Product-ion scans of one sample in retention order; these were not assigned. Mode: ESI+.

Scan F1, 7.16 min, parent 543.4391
m/z 540.355, rel_int 100 / m/z 540.860, rel_int 94 / m/z 541.354, rel_int 64 / m/z 233.120, rel_int 28 / m/z 121.104, rel_int 22 / m/z 505.333, rel_int 22 / m/z 212.159, rel_int 21 / m/z 541.862, rel_int 20 / m/z 159.099, rel_int 19 / m/z 261.175, rel_int 19 / m/z 185.099, rel_int 19 / m/z 205.094, rel_int 19 / m/z 239.170, rel_int 19 / m/z 165.094, rel_int 19 / m/z 225.104, rel_int 19 / m/z 289.147, rel_int 19 / m/z 371.248, rel_int 19 / m/z 485.386, rel_int 19 / m/z 269.251, rel_int 18 / m/z 98.023, rel_int 18 / m/z 207.172, rel_int 18 / m/z 123.125, rel_int 18 / m/z 335.290, rel_int 18 / m/z 103.884, rel_int 17 / m/z 123.081, rel_int 17 / m/z 129.066, rel_int 17 / m/z 229.069, rel_int 17 / m/z 247.101, rel_int 17

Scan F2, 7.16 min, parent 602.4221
m/z 542.348, rel_int 100 / m/z 292.156, rel_int 85 / m/z 274.142, rel_int 73 / m/z 370.201, rel_int 67 / m/z 246.153, rel_int 66 / m/z 228.140, rel_int 62 / m/z 256.131, rel_int 46 / m/z 599.424, rel_int 42 / m/z 602.425, rel_int 37 / m/z 482.319, rel_int 36 / m/z 305.176, rel_int 34 / m/z 531.363, rel_int 34 / m/z 532.332, rel_int 30 / m/z 176.143, rel_int 28 / m/z 301.142, rel_int 28 / m/z 204.061, rel_int 28 / m/z 430.217, rel_int 27 / m/z 491.224, rel_int 26 / m/z 431.211, rel_int 26 / m/z 229.122, rel_int 25 / m/z 334.164, rel_int 24 / m/z 201.122, rel_int 23 / m/z 483.326, rel_int 23 / m/z 247.131, rel_int 23 / m/z 533.350, rel_int 23 / m/z 145.064, rel_int 22 / m/z 185.075, rel_int 22 / m/z 173.130, rel_int 22

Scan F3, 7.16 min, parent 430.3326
m/z 318.168, rel_int 100 / m/z 159.116, rel_int 80 / m/z 133.098, rel_int 46 / m/z 427.325, rel_int 44 / m/z 345.293, rel_int 38 / m/z 217.167, rel_int 35 / m/z 121.119, rel_int 34 / m/z 129.069, rel_int 34 / m/z 119.090, rel_int 33 / m/z 131.084, rel_int 33 / m/z 253.205, rel_int 32 / m/z 280.959, rel_int 32 / m/z 140.966, rel_int 32 / m/z 271.203, rel_int 31 / m/z 353.320, rel_int 31 / m/z 177.123, rel_int 30 / m/z 187.165, rel_int 30 / m/z 142.075, rel_int 29 / m/z 151.147, rel_int 29 / m/z 176.118, rel_int 29 / m/z 184.121, rel_int 29 / m/z 317.256, rel_int 29 / m/z 301.214, rel_int 28 / m/z 428.330, rel_int 28 / m/z 95.083, rel_int 28 / m/z 162.115, rel_int 28 / m/z 345.101, rel_int 28 / m/z 347.217, rel_int 28

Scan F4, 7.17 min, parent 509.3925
m/z 507.331, rel_int 100 / m/z 197.075, rel_int 45 / m/z 195.062, rel_int 32 / m/z 319.223, rel_int 31 / m/z 257.246, rel_int 31 / m/z 314.282, rel_int 27 / m/z 506.350, rel_int 26 / m/z 253.114, rel_int 26 / m/z 313.268, rel_int 26 / m/z 187.154, rel_int 24 / m/z 325.262, rel_int 22 / m/z 133.098, rel_int 21 / m/z 161.134, rel_int 21 / m/z 217.126, rel_int 19 / m/z 441.225, rel_int 19 / m/z 100.031, rel_int 18 / m/z 455.315, rel_int 18 / m/z 109.098, rel_int 16 / m/z 181.103, rel_int 16 / m/z 119.089, rel_int 16 / m/z 283.199, rel_int 16 / m/z 181.084, rel_int 15 / m/z 371.293, rel_int 15 / m/z 402.799, rel_int 15 / m/z 147.081, rel_int 15 / m/z 223.109, rel_int 15 / m/z 239.236, rel_int 15 / m/z 288.687, rel_int 15

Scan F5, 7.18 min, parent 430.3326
m/z 427.333, rel_int 100 / m/z 318.169, rel_int 43 / m/z 428.341, rel_int 43 / m/z 181.099, rel_int 27 / m/z 159.121, rel_int 25 / m/z 148.123, rel_int 22 / m/z 113.076, rel_int 22 / m/z 105.073, rel_int 21 / m/z 149.063, rel_int 20 / m/z 393.370, rel_int 20 / m/z 243.171, rel_int 20 / m/z 354.198, rel_int 20 / m/z 120.081, rel_int 19 / m/z 147.115, rel_int 19 / m/z 383.278, rel_int 18 / m/z 116.073, rel_int 18 / m/z 227.181, rel_int 18 / m/z 265.187, rel_int 18 / m/z 109.061, rel_int 18 / m/z 106.067, rel_int 17 / m/z 157.106, rel_int 17 / m/z 191.068, rel_int 17 / m/z 230.159, rel_int 17 / m/z 123.118, rel_int 17 / m/z 143.087, rel_int 17 / m/z 91.055, rel_int 17 / m/z 185.135, rel_int 17 / m/z 243.208, rel_int 17

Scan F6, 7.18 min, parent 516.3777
m/z 202.125, rel_int 100 / m/z 248.128, rel_int 100 / m/z 456.306, rel_int 77 / m/z 457.313, rel_int 77 / m/z 513.350, rel_int 74 / m/z 344.184, rel_int 59 / m/z 239.240, rel_int 59 / m/z 479.313, rel_int 55 / m/z 220.133, rel_int 51 / m/z 257.255, rel_int 47 / m/z 240.236, rel_int 43 / m/z 109.148, rel_int 39 / m/z 417.835, rel_int 38 / m/z 239.273, rel_int 37 / m/z 514.395, rel_int 37 / m/z 317.172, rel_int 36 / m/z 149.094, rel_int 35 / m/z 96.034, rel_int 35 / m/z 387.322, rel_int 35 / m/z 182.097, rel_int 34 / m/z 405.205, rel_int 34 / m/z 514.362, rel_int 34 / m/z 262.004, rel_int 34 / m/z 97.097, rel_int 33 / m/z 148.128, rel_int 33 / m/z 183.124, rel_int 33 / m/z 379.407, rel_int 33 / m/z 312.256, rel_int 32

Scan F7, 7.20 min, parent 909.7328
m/z 907.598, rel_int 100 / m/z 165.090, rel_int 84 / m/z 275.126, rel_int 83 / m/z 441.219, rel_int 81 / m/z 906.631, rel_int 76 / m/z 908.101, rel_int 76 / m/z 510.345, rel_int 75 / m/z 523.340, rel_int 71 / m/z 455.319, rel_int 64 / m/z 481.357, rel_int 64 / m/z 433.233, rel_int 62 / m/z 615.390, rel_int 62 / m/z 189.127, rel_int 62 / m/z 905.574, rel_int 60 / m/z 387.247, rel_int 59 / m/z 762.731, rel_int 59 / m/z 375.200, rel_int 58 / m/z 133.119, rel_int 56 / m/z 162.029, rel_int 56 / m/z 907.003, rel_int 56 / m/z 184.104, rel_int 55 / m/z 627.411, rel_int 55 / m/z 328.183, rel_int 54 / m/z 365.252, rel_int 54 / m/z 406.359, rel_int 53 / m/z 447.314, rel_int 53 / m/z 733.573, rel_int 53 / m/z 239.141, rel_int 52

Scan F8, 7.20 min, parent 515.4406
m/z 513.353, rel_int 100 / m/z 495.365, rel_int 36 / m/z 339.292, rel_int 32 / m/z 449.324, rel_int 30 / m/z 128.139, rel_int 25 / m/z 471.376, rel_int 24 / m/z 497.355, rel_int 23 / m/z 303.329, rel_int 23 / m/z 123.049, rel_int 22 / m/z 317.131, rel_int 22 / m/z 430.267, rel_int 22 / m/z 123.116, rel_int 21 / m/z 97.099, rel_int 21 / m/z 197.124, rel_int 20 / m/z 334.699, rel_int 20 / m/z 405.277, rel_int 20 / m/z 199.140, rel_int 20 / m/z 257.246, rel_int 20 / m/z 171.004, rel_int 19 / m/z 177.156, rel_int 19 / m/z 210.179, rel_int 19 / m/z 249.129, rel_int 19 / m/z 121.020, rel_int 18 / m/z 399.283, rel_int 18 / m/z 91.053, rel_int 18 / m/z 135.113, rel_int 18 / m/z 172.108, rel_int 18 / m/z 287.148, rel_int 18

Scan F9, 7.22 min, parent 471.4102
m/z 469.336, rel_int 100 / m/z 356.650, rel_int 66 / m/z 112.945, rel_int 54 / m/z 206.134, rel_int 54 / m/z 207.139, rel_int 53 / m/z 159.111, rel_int 52 / m/z 382.302, rel_int 52 / m/z 263.183, rel_int 51 / m/z 411.345, rel_int 51 / m/z 395.233, rel_int 48 / m/z 395.857, rel_int 48 / m/z 452.334, rel_int 48 / m/z 468.385, rel_int 48 / m/z 105.069, rel_int 47 / m/z 149.136, rel_int 47 / m/z 249.155, rel_int 47 / m/z 392.880, rel_int 47 / m/z 53.016, rel_int 46 / m/z 149.056, rel_int 46 / m/z 199.056, rel_int 45 / m/z 387.182, rel_int 45 / m/z 398.862, rel_int 45 / m/z 117.067, rel_int 43 / m/z 120.090, rel_int 43 / m/z 193.125, rel_int 43 / m/z 406.997, rel_int 43 / m/z 469.427, rel_int 43 / m/z 149.097, rel_int 42

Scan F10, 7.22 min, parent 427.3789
m/z 161.132, rel_int 100 / m/z 183.116, rel_int 69 / m/z 348.904, rel_int 66 / m/z 254.146, rel_int 61 / m/z 159.125, rel_int 60 / m/z 184.021, rel_int 60 / m/z 149.017, rel_int 59 / m/z 160.126, rel_int 58 / m/z 175.151, rel_int 58 / m/z 125.136, rel_int 56 / m/z 217.158, rel_int 56 / m/z 157.112, rel_int 55 / m/z 121.103, rel_int 54 / m/z 201.122, rel_int 53 / m/z 70.023, rel_int 52 / m/z 180.101, rel_int 52 / m/z 418.991, rel_int 51 / m/z 191.181, rel_int 49 / m/z 231.231, rel_int 49 / m/z 321.242, rel_int 49 / m/z 78.902, rel_int 48 / m/z 105.066, rel_int 48 / m/z 208.123, rel_int 48 / m/z 119.081, rel_int 47 / m/z 134.098, rel_int 47 / m/z 299.890, rel_int 47 / m/z 134.004, rel_int 46 / m/z 106.070, rel_int 45

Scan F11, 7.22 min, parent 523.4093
m/z 521.343, rel_int 100 / m/z 211.093, rel_int 99 / m/z 313.276, rel_int 78 / m/z 267.115, rel_int 45 / m/z 189.126, rel_int 30 / m/z 209.082, rel_int 29 / m/z 314.273, rel_int 25 / m/z 257.246, rel_int 24 / m/z 212.100, rel_int 20 / m/z 412.197, rel_int 18 / m/z 220.049, rel_int 18 / m/z 423.926, rel_int 16 / m/z 290.132, rel_int 15 / m/z 493.339, rel_int 15 / m/z 161.057, rel_int 14 / m/z 45.983, rel_int 14 / m/z 133.105, rel_int 14 / m/z 147.123, rel_int 14 / m/z 187.136, rel_int 14 / m/z 315.283, rel_int 13 / m/z 401.324, rel_int 13 / m/z 63.009, rel_int 13 / m/z 177.133, rel_int 13 / m/z 144.164, rel_int 13 / m/z 171.043, rel_int 13 / m/z 381.424, rel_int 13 / m/z 217.141, rel_int 13 / m/z 237.119, rel_int 13

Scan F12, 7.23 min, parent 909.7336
m/z 907.607, rel_int 100 / m/z 523.366, rel_int 68 / m/z 507.372, rel_int 55 / m/z 210.125, rel_int 53 / m/z 405.242, rel_int 51 / m/z 153.140, rel_int 49 / m/z 513.288, rel_int 49 / m/z 180.122, rel_int 48 / m/z 193.111, rel_int 48 / m/z 475.306, rel_int 48 / m/z 651.385, rel_int 48 / m/z 890.527, rel_int 47 / m/z 907.524, rel_int 47 / m/z 621.276, rel_int 47 / m/z 329.216, rel_int 46 / m/z 169.077, rel_int 45 / m/z 202.083, rel_int 45 / m/z 338.190, rel_int 45 / m/z 353.152, rel_int 45 / m/z 907.502, rel_int 45 / m/z 201.120, rel_int 44 / m/z 267.079, rel_int 44 / m/z 441.231, rel_int 44 / m/z 493.370, rel_int 44 / m/z 693.385, rel_int 44 / m/z 906.611, rel_int 44 / m/z 249.108, rel_int 43 / m/z 259.205, rel_int 43

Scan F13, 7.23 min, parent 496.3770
m/z 493.343, rel_int 100 / m/z 157.099, rel_int 92 / m/z 123.081, rel_int 89 / m/z 494.343, rel_int 86 / m/z 481.354, rel_int 76 / m/z 313.274, rel_int 75 / m/z 227.134, rel_int 73 / m/z 339.200, rel_int 69 / m/z 441.213, rel_int 61 / m/z 482.345, rel_int 61 / m/z 169.080, rel_int 60 / m/z 207.100, rel_int 60 / m/z 171.105, rel_int 59 / m/z 155.103, rel_int 58 / m/z 166.825, rel_int 58 / m/z 137.064, rel_int 57 / m/z 159.809, rel_int 57 / m/z 63.023, rel_int 56 / m/z 227.062, rel_int 56 / m/z 172.106, rel_int 55 / m/z 67.901, rel_int 54 / m/z 290.166, rel_int 54 / m/z 97.100, rel_int 53 / m/z 309.270, rel_int 53 / m/z 243.119, rel_int 52 / m/z 80.998, rel_int 51 / m/z 109.065, rel_int 51 / m/z 179.078, rel_int 51

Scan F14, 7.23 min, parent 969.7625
m/z 523.354, rel_int 100 / m/z 485.314, rel_int 61 / m/z 967.634, rel_int 58 / m/z 568.373, rel_int 52 / m/z 586.404, rel_int 52 / m/z 522.384, rel_int 50 / m/z 361.199, rel_int 49 / m/z 643.389, rel_int 48 / m/z 313.315, rel_int 45 / m/z 553.380, rel_int 45 / m/z 413.291, rel_int 45 / m/z 441.269, rel_int 43 / m/z 421.294, rel_int 43 / m/z 475.338, rel_int 42 / m/z 967.577, rel_int 42 / m/z 965.688, rel_int 41 / m/z 901.999, rel_int 40 / m/z 105.073, rel_int 39 / m/z 223.192, rel_int 39 / m/z 283.036, rel_int 39 / m/z 529.353, rel_int 39 / m/z 629.386, rel_int 37 / m/z 929.087, rel_int 37 / m/z 219.159, rel_int 36 / m/z 221.189, rel_int 36 / m/z 239.123, rel_int 36 / m/z 340.168, rel_int 36 / m/z 383.259, rel_int 36

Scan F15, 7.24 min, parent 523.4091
m/z 211.092, rel_int 100 / m/z 313.271, rel_int 90 / m/z 521.343, rel_int 73 / m/z 209.078, rel_int 62 / m/z 210.080, rel_int 27 / m/z 267.119, rel_int 26 / m/z 211.121, rel_int 15 / m/z 212.099, rel_int 15 / m/z 335.253, rel_int 15 / m/z 149.096, rel_int 13 / m/z 314.278, rel_int 12 / m/z 136.114, rel_int 10 / m/z 152.060, rel_int 10 / m/z 213.104, rel_int 10 / m/z 50.926, rel_int 10 / m/z 97.062, rel_int 9 / m/z 162.130, rel_int 9 / m/z 257.257, rel_int 9 / m/z 308.232, rel_int 9 / m/z 193.120, rel_int 9 / m/z 201.213, rel_int 9 / m/z 426.083, rel_int 9 / m/z 125.061, rel_int 9 / m/z 351.148, rel_int 9 / m/z 299.191, rel_int 8 / m/z 123.119, rel_int 8 / m/z 166.135, rel_int 8 / m/z 206.091, rel_int 8

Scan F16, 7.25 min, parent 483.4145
m/z 481.351, rel_int 100 / m/z 171.105, rel_int 24 / m/z 121.099, rel_int 22 / m/z 133.059, rel_int 18 / m/z 189.163, rel_int 15 / m/z 123.081, rel_int 15 / m/z 228.178, rel_int 14 / m/z 173.099, rel_int 14 / m/z 186.063, rel_int 14 / m/z 367.296, rel_int 14 / m/z 168.179, rel_int 13 / m/z 439.298, rel_int 13 / m/z 106.062, rel_int 13 / m/z 161.094, rel_int 13 / m/z 251.162, rel_int 13 / m/z 313.277, rel_int 13 / m/z 107.087, rel_int 13 / m/z 288.110, rel_int 13 / m/z 125.067, rel_int 12 / m/z 145.096, rel_int 12 / m/z 239.283, rel_int 12 / m/z 381.307, rel_int 12 / m/z 397.311, rel_int 12 / m/z 217.111, rel_int 12 / m/z 227.134, rel_int 12 / m/z 348.292, rel_int 12 / m/z 155.068, rel_int 11 / m/z 194.093, rel_int 11

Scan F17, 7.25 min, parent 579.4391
m/z 267.123, rel_int 100 / m/z 577.384, rel_int 84 / m/z 323.150, rel_int 47 / m/z 313.274, rel_int 45 / m/z 251.124, rel_int 29 / m/z 186.153, rel_int 28 / m/z 378.261, rel_int 25 / m/z 511.344, rel_int 25 / m/z 109.102, rel_int 25 / m/z 96.050, rel_int 24 / m/z 132.853, rel_int 22 / m/z 159.078, rel_int 22 / m/z 560.430, rel_int 22 / m/z 196.110, rel_int 22 / m/z 91.054, rel_int 21 / m/z 141.091, rel_int 21 / m/z 250.139, rel_int 21 / m/z 183.106, rel_int 21 / m/z 427.303, rel_int 21 / m/z 105.071, rel_int 20 / m/z 166.117, rel_int 20 / m/z 173.092, rel_int 20 / m/z 321.117, rel_int 20 / m/z 55.999, rel_int 19 / m/z 371.320, rel_int 19 / m/z 435.381, rel_int 19 / m/z 465.365, rel_int 19 / m/z 499.582, rel_int 19

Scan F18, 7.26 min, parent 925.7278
m/z 523.363, rel_int 100 / m/z 922.006, rel_int 72 / m/z 923.023, rel_int 38 / m/z 923.585, rel_int 31 / m/z 923.630, rel_int 30 / m/z 525.367, rel_int 27 / m/z 677.969, rel_int 26 / m/z 524.363, rel_int 24 / m/z 223.088, rel_int 21 / m/z 921.642, rel_int 21 / m/z 923.647, rel_int 20 / m/z 627.384, rel_int 20 / m/z 924.060, rel_int 19 / m/z 521.347, rel_int 19 / m/z 247.935, rel_int 19 / m/z 922.728, rel_int 18 / m/z 454.923, rel_int 17 / m/z 629.402, rel_int 16 / m/z 631.403, rel_int 15 / m/z 922.563, rel_int 15 / m/z 351.207, rel_int 15 / m/z 379.341, rel_int 14 / m/z 327.229, rel_int 14 / m/z 522.349, rel_int 14 / m/z 677.139, rel_int 14 / m/z 921.626, rel_int 14 / m/z 379.247, rel_int 13 / m/z 453.261, rel_int 13

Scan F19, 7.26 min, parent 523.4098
m/z 521.345, rel_int 100 / m/z 211.094, rel_int 42 / m/z 313.275, rel_int 40 / m/z 209.078, rel_int 31 / m/z 267.121, rel_int 17 / m/z 265.102, rel_int 11 / m/z 212.100, rel_int 7 / m/z 314.275, rel_int 7 / m/z 245.137, rel_int 6 / m/z 125.097, rel_int 5 / m/z 210.085, rel_int 5 / m/z 267.158, rel_int 5 / m/z 171.104, rel_int 4 / m/z 257.241, rel_int 4 / m/z 135.079, rel_int 4 / m/z 213.094, rel_int 4 / m/z 144.085, rel_int 4 / m/z 247.260, rel_int 4 / m/z 306.274, rel_int 3 / m/z 190.852, rel_int 3 / m/z 339.288, rel_int 3 / m/z 216.146, rel_int 3 / m/z 199.162, rel_int 3 / m/z 121.153, rel_int 3 / m/z 245.170, rel_int 3 / m/z 520.314, rel_int 3 / m/z 104.868, rel_int 3 / m/z 209.118, rel_int 3

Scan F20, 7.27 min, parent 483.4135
m/z 481.351, rel_int 100 / m/z 171.102, rel_int 40 / m/z 125.097, rel_int 24 / m/z 228.128, rel_int 22 / m/z 172.105, rel_int 19 / m/z 151.100, rel_int 18 / m/z 95.087, rel_int 15 / m/z 68.930, rel_int 14 / m/z 121.103, rel_int 14 / m/z 227.131, rel_int 13 / m/z 97.097, rel_int 13 / m/z 173.125, rel_int 13 / m/z 325.271, rel_int 13 / m/z 466.364, rel_int 13 / m/z 179.179, rel_int 12 / m/z 107.097, rel_int 12 / m/z 105.071, rel_int 11 / m/z 469.376, rel_int 11 / m/z 261.200, rel_int 11 / m/z 60.896, rel_int 11 / m/z 93.075, rel_int 11 / m/z 467.379, rel_int 11 / m/z 166.086, rel_int 11 / m/z 480.359, rel_int 11 / m/z 97.908, rel_int 10 / m/z 99.077, rel_int 10 / m/z 123.116, rel_int 10 / m/z 142.106, rel_int 10

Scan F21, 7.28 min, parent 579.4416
m/z 577.388, rel_int 100 / m/z 313.270, rel_int 50 / m/z 265.105, rel_int 49 / m/z 414.696, rel_int 43 / m/z 211.210, rel_int 41 / m/z 125.047, rel_int 41 / m/z 517.383, rel_int 41 / m/z 576.866, rel_int 36 / m/z 230.195, rel_int 36 / m/z 249.140, rel_int 36 / m/z 339.318, rel_int 36 / m/z 151.071, rel_int 34 / m/z 335.206, rel_int 34 / m/z 197.133, rel_int 34 / m/z 539.405, rel_int 34 / m/z 149.090, rel_int 32 / m/z 264.178, rel_int 32 / m/z 345.181, rel_int 32 / m/z 350.284, rel_int 32 / m/z 105.067, rel_int 31 / m/z 197.035, rel_int 31 / m/z 208.169, rel_int 31 / m/z 268.123, rel_int 31 / m/z 164.078, rel_int 30 / m/z 183.024, rel_int 30 / m/z 219.135, rel_int 30 / m/z 405.310, rel_int 30 / m/z 209.051, rel_int 29

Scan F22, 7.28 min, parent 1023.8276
m/z 523.361, rel_int 100 / m/z 524.363, rel_int 26 / m/z 521.345, rel_int 15 / m/z 525.366, rel_int 6 / m/z 522.347, rel_int 5 / m/z 211.095, rel_int 3 / m/z 313.276, rel_int 1 / m/z 267.122, rel_int 1

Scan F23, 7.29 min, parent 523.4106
m/z 521.343, rel_int 100 / m/z 313.275, rel_int 21 / m/z 211.094, rel_int 19 / m/z 245.142, rel_int 7 / m/z 209.080, rel_int 7 / m/z 267.129, rel_int 7 / m/z 339.288, rel_int 7 / m/z 340.285, rel_int 7 / m/z 257.250, rel_int 5 / m/z 420.866, rel_int 5 / m/z 107.085, rel_int 5 / m/z 173.096, rel_int 5 / m/z 314.279, rel_int 5 / m/z 514.312, rel_int 5 / m/z 217.138, rel_int 4 / m/z 297.302, rel_int 4 / m/z 334.289, rel_int 4 / m/z 258.245, rel_int 4 / m/z 380.694, rel_int 4 / m/z 429.254, rel_int 4 / m/z 203.179, rel_int 4 / m/z 350.284, rel_int 4 / m/z 469.531, rel_int 4 / m/z 501.464, rel_int 4 / m/z 268.124, rel_int 4 / m/z 333.322, rel_int 4 / m/z 506.540, rel_int 4 / m/z 159.109, rel_int 4

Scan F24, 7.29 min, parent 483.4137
m/z 171.103, rel_int 100 / m/z 481.352, rel_int 39 / m/z 227.129, rel_int 38 / m/z 125.095, rel_int 25 / m/z 97.101, rel_int 24 / m/z 172.106, rel_int 23 / m/z 107.085, rel_int 21 / m/z 153.093, rel_int 16 / m/z 149.134, rel_int 14 / m/z 105.065, rel_int 14 / m/z 137.132, rel_int 14 / m/z 165.093, rel_int 13 / m/z 239.229, rel_int 13 / m/z 117.067, rel_int 13 / m/z 66.952, rel_int 12 / m/z 121.108, rel_int 12 / m/z 134.972, rel_int 12 / m/z 169.083, rel_int 12 / m/z 190.122, rel_int 12 / m/z 126.099, rel_int 12 / m/z 170.103, rel_int 12 / m/z 245.226, rel_int 12 / m/z 63.056, rel_int 12 / m/z 195.114, rel_int 12 / m/z 219.212, rel_int 12 / m/z 401.731, rel_int 12 / m/z 135.081, rel_int 11 / m/z 183.830, rel_int 11

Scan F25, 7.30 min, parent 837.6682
m/z 835.563, rel_int 100 / m/z 523.355, rel_int 81 / m/z 833.509, rel_int 75 / m/z 833.555, rel_int 73 / m/z 519.327, rel_int 66 / m/z 522.357, rel_int 65 / m/z 507.283, rel_int 59 / m/z 677.435, rel_int 59 / m/z 559.320, rel_int 57 / m/z 560.167, rel_int 53 / m/z 184.074, rel_int 53 / m/z 423.307, rel_int 53 / m/z 501.299, rel_int 53 / m/z 331.187, rel_int 51 / m/z 386.228, rel_int 51 / m/z 471.347, rel_int 51 / m/z 683.093, rel_int 51 / m/z 758.433, rel_int 50 / m/z 148.991, rel_int 49 / m/z 307.203, rel_int 49 / m/z 835.462, rel_int 49 / m/z 836.016, rel_int 48 / m/z 295.150, rel_int 47 / m/z 530.336, rel_int 47 / m/z 613.602, rel_int 47 / m/z 98.066, rel_int 47 / m/z 339.222, rel_int 47 / m/z 576.379, rel_int 47

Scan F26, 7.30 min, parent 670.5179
m/z 668.438, rel_int 100 / m/z 667.440, rel_int 83 / m/z 668.406, rel_int 74 / m/z 401.232, rel_int 73 / m/z 667.483, rel_int 52 / m/z 599.362, rel_int 49 / m/z 375.259, rel_int 47 / m/z 668.502, rel_int 46 / m/z 228.133, rel_int 42 / m/z 600.381, rel_int 39 / m/z 397.237, rel_int 37 / m/z 463.345, rel_int 36 / m/z 545.375, rel_int 35 / m/z 345.212, rel_int 33 / m/z 667.939, rel_int 32 / m/z 634.150, rel_int 30 / m/z 157.088, rel_int 29 / m/z 247.223, rel_int 29 / m/z 395.233, rel_int 29 / m/z 480.361, rel_int 28 / m/z 427.463, rel_int 27 / m/z 181.125, rel_int 27 / m/z 375.359, rel_int 27 / m/z 377.226, rel_int 27 / m/z 63.937, rel_int 26 / m/z 113.070, rel_int 26 / m/z 291.197, rel_int 26 / m/z 365.152, rel_int 26

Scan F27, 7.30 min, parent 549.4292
m/z 211.094, rel_int 100 / m/z 547.356, rel_int 79 / m/z 547.390, rel_int 71 / m/z 339.291, rel_int 57 / m/z 340.293, rel_int 43 / m/z 267.120, rel_int 34 / m/z 212.096, rel_int 29 / m/z 546.353, rel_int 29 / m/z 233.073, rel_int 28 / m/z 362.196, rel_int 24 / m/z 361.264, rel_int 24 / m/z 133.985, rel_int 23 / m/z 249.115, rel_int 23 / m/z 111.087, rel_int 22 / m/z 394.281, rel_int 21 / m/z 203.063, rel_int 20 / m/z 493.340, rel_int 20 / m/z 104.849, rel_int 20 / m/z 209.078, rel_int 20 / m/z 465.215, rel_int 20 / m/z 276.219, rel_int 19 / m/z 245.136, rel_int 18 / m/z 442.480, rel_int 18 / m/z 81.002, rel_int 17 / m/z 148.077, rel_int 17 / m/z 291.178, rel_int 17 / m/z 97.062, rel_int 17 / m/z 113.116, rel_int 17

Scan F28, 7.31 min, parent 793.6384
m/z 791.516, rel_int 100 / m/z 184.075, rel_int 80 / m/z 790.521, rel_int 67 / m/z 507.323, rel_int 59 / m/z 121.065, rel_int 51 / m/z 177.088, rel_int 47 / m/z 529.349, rel_int 45 / m/z 548.323, rel_int 44 / m/z 602.031, rel_int 44 / m/z 261.187, rel_int 41 / m/z 125.097, rel_int 39 / m/z 322.170, rel_int 39 / m/z 353.219, rel_int 39 / m/z 476.298, rel_int 39 / m/z 105.034, rel_int 38 / m/z 409.210, rel_int 36 / m/z 601.934, rel_int 36 / m/z 760.508, rel_int 36 / m/z 212.111, rel_int 36 / m/z 337.035, rel_int 36 / m/z 597.342, rel_int 36 / m/z 164.042, rel_int 35 / m/z 237.150, rel_int 35 / m/z 253.066, rel_int 35 / m/z 309.141, rel_int 35 / m/z 478.962, rel_int 35 / m/z 157.954, rel_int 34 / m/z 211.100, rel_int 34

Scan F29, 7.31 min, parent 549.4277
m/z 211.093, rel_int 100 / m/z 547.355, rel_int 98 / m/z 339.296, rel_int 37 / m/z 546.339, rel_int 29 / m/z 107.095, rel_int 28 / m/z 157.098, rel_int 27 / m/z 106.905, rel_int 26 / m/z 546.395, rel_int 26 / m/z 344.225, rel_int 26 / m/z 547.894, rel_int 26 / m/z 299.339, rel_int 25 / m/z 300.265, rel_int 25 / m/z 129.069, rel_int 25 / m/z 233.074, rel_int 24 / m/z 286.199, rel_int 24 / m/z 304.158, rel_int 23 / m/z 137.062, rel_int 23 / m/z 171.108, rel_int 23 / m/z 290.108, rel_int 23 / m/z 529.338, rel_int 23 / m/z 186.177, rel_int 22 / m/z 347.212, rel_int 22 / m/z 138.058, rel_int 22 / m/z 191.104, rel_int 22 / m/z 245.137, rel_int 22 / m/z 260.166, rel_int 22 / m/z 135.113, rel_int 22 / m/z 159.118, rel_int 22

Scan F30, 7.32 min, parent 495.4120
m/z 381.272, rel_int 100 / m/z 493.355, rel_int 39 / m/z 95.084, rel_int 35 / m/z 175.158, rel_int 33 / m/z 183.104, rel_int 27 / m/z 156.125, rel_int 26 / m/z 335.253, rel_int 26 / m/z 382.288, rel_int 26 / m/z 428.313, rel_int 25 / m/z 217.140, rel_int 25 / m/z 427.335, rel_int 24 / m/z 183.989, rel_int 23 / m/z 166.020, rel_int 22 / m/z 412.124, rel_int 22 / m/z 293.216, rel_int 21 / m/z 193.125, rel_int 21 / m/z 185.011, rel_int 20 / m/z 211.187, rel_int 20 / m/z 123.078, rel_int 20 / m/z 179.040, rel_int 20 / m/z 185.075, rel_int 20 / m/z 212.092, rel_int 20 / m/z 239.124, rel_int 20 / m/z 215.024, rel_int 19 / m/z 308.152, rel_int 19 / m/z 313.274, rel_int 19 / m/z 446.341, rel_int 19 / m/z 179.110, rel_int 19

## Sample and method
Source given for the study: LapTop
MS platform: maXis
Study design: 47 runs from 96-well plate positions, measured on a maXis instrument.
Title: LapTop v2
